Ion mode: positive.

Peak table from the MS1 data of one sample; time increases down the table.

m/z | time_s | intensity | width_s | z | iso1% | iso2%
733.704 | 243 | 3.8e4 | 2 | 2 | 127 | -
597.147 | 243 | 3.7e4 | 2 | - | - | -
580.755 | 243 | 3.5e4 | 2 | - | - | -
580.556 | 243 | 3.4e4 | 2 | - | - | -
584.162 | 243 | 3.3e4 | 2 | - | - | -
743.183 | 243 | 2.9e4 | 2 | 2 | 73 | -
596.947 | 243 | 2.8e4 | 2 | - | - | -
741.198 | 243 | 2.7e4 | 2 | - | - | -
597.347 | 243 | 2.3e4 | 1 | - | - | -
734.459 | 243 | 2.2e4 | 1 | - | - | -
997.895 | 243 | 2.2e4 | 1 | - | - | -
592.165 | 243 | 2.2e4 | 1 | - | - | -
746.452 | 243 | 2.1e4 | 2 | - | - | -
608.952 | 243 | 2.1e4 | 2 | - | - | -
741.931 | 243 | 2.0e4 | 2 | - | - | -
600.146 | 243 | 1.8e4 | 2 | - | - | -
982.891 | 243 | 1.8e4 | 1 | 3 | 163 | -
987.609 | 243 | 1.6e4 | 1 | - | - | -
496.137 | 243 | 1.4e4 | 1 | - | - | -
597.546 | 243 | 1.3e4 | 1 | - | - | -
596.743 | 243 | 1.2e4 | 1 | - | - | -
603.583 | 243 | 7.3e4 | 3 | - | - | -
744.961 | 243 | 6.8e4 | 2 | - | - | -
599.979 | 243 | 6.0e4 | 2 | - | - | -
994.265 | 243 | 6.0e4 | 2 | 3 | 143 | -
592.765 | 243 | 5.3e4 | 2 | - | - | -
600.769 | 243 | 5.1e4 | 2 | - | - | -
592.965 | 243 | 4.8e4 | 2 | - | - | -
604.572 | 243 | 4.8e4 | 2 | - | - | -
616.370 | 243 | 4.2e4 | 2 | - | - | -
589.361 | 243 | 4.1e4 | 2 | - | - | -
589.561 | 243 | 3.5e4 | 2 | - | - | -
616.168 | 243 | 3.5e4 | 2 | - | - | -
744.709 | 243 | 3.2e4 | 2 | 2 | 140 | -
506.314 | 243 | 3.0e4 | 2 | - | - | -
745.464 | 243 | 3.0e4 | 2 | - | - | -
754.441 | 243 | 2.9e4 | 2 | 1 | 50 | -
752.207 | 243 | 2.6e4 | 1 | - | - | -
754.185 | 243 | 2.4e4 | 2 | 2 | 92 | -
589.760 | 243 | 2.3e4 | 1 | - | - | -
600.970 | 243 | 2.3e4 | 1 | - | - | -
752.940 | 243 | 2.3e4 | 2 | - | - | -
506.974 | 243 | 2.3e4 | 1 | - | - | -
606.352 | 243 | 2.0e4 | 1 | - | - | -
605.552 | 243 | 1.9e4 | 1 | - | - | -
752.689 | 243 | 1.8e4 | 1 | 2 | 93 | -
498.807 | 243 | 1.8e4 | 2 | - | - | -
998.236 | 243 | 1.6e4 | 1 | - | - | -
609.174 | 243 | 7.1e4 | 1 | 1 | 48 | -
609.572 | 243 | 6.2e4 | 2 | - | - | -
762.706 | 243 | 5.8e4 | 2 | - | - | -
613.377 | 243 | 5.8e4 | 2 | - | - | -
600.366 | 243 | 5.1e4 | 3 | - | - | -
756.220 | 243 | 4.3e4 | 2 | - | - | -
598.366 | 243 | 3.6e4 | 2 | - | - | -
625.177 | 243 | 3.4e4 | 2 | - | - | -
601.366 | 243 | 3.2e4 | 1 | - | - | -
506.146 | 243 | 3.0e4 | 2 | - | - | -
609.775 | 243 | 2.9e4 | 2 | - | - | -
617.757 | 243 | 2.6e4 | 2 | - | - | -
614.553 | 243 | 2.5e4 | 2 | - | - | -
765.448 | 243 | 2.5e4 | 1 | - | - | -
507.145 | 243 | 2.4e4 | 1 | - | - | -
765.696 | 243 | 2.1e4 | 1 | - | - | -
512.997 | 243 | 2.0e4 | 2 | - | - | -
512.831 | 243 | 1.9e4 | 1 | - | - | -
995.924 | 243 | 1.4e4 | 1 | - | - | -
617.977 | 244 | 6.9e4 | 2 | - | - | -
608.783 | 244 | 6.3e4 | 2 | - | - | -
601.571 | 244 | 5.6e4 | 2 | - | - | -
606.968 | 244 | 4.9e4 | 2 | - | - | -
513.653 | 244 | 4.8e4 | 2 | - | - | -
610.573 | 244 | 4.3e4 | 2 | - | - | -
514.483 | 244 | 4.2e4 | 2 | - | - | -
598.166 | 244 | 4.1e4 | 2 | - | - | -
607.170 | 244 | 4.1e4 | 2 | - | - | -
614.755 | 244 | 4.0e4 | 2 | - | - | -
633.981 | 244 | 3.9e4 | 2 | - | - | -
513.486 | 244 | 3.9e4 | 3 | 3 | 90 | -
510.646 | 244 | 3.5e4 | 2 | - | - | -
607.371 | 244 | 3.4e4 | 3 | - | - | -
624.977 | 244 | 3.1e4 | 3 | - | - | -
520.005 | 244 | 2.8e4 | 1 | 3 | 123 | -
766.722 | 244 | 2.7e4 | 2 | 2 | 146 | -
776.455 | 244 | 2.6e4 | 2 | - | - | -
626.562 | 244 | 2.5e4 | 2 | - | - | -
755.716 | 244 | 2.5e4 | 2 | - | - | -
513.988 | 244 | 2.2e4 | 1 | - | - | -
776.709 | 244 | 2.1e4 | 2 | - | - | -
614.355 | 244 | 2.1e4 | 2 | 1 | 63 | -
615.557 | 244 | 1.8e4 | 2 | - | - | -
736.448 | 244 | 1.8e4 | 3 | - | - | -
763.945 | 244 | 1.7e4 | 1 | - | - | -
618.382 | 244 | 6.7e4 | 2 | - | - | -
773.716 | 244 | 6.1e4 | 2 | - | - | -
617.590 | 244 | 6.1e4 | 2 | - | - | -
610.377 | 244 | 5.5e4 | 2 | - | - | -
766.974 | 244 | 5.5e4 | 2 | 2 | 83 | -
622.185 | 244 | 5.3e4 | 2 | - | - | -
518.153 | 244 | 5.0e4 | 2 | - | - | -
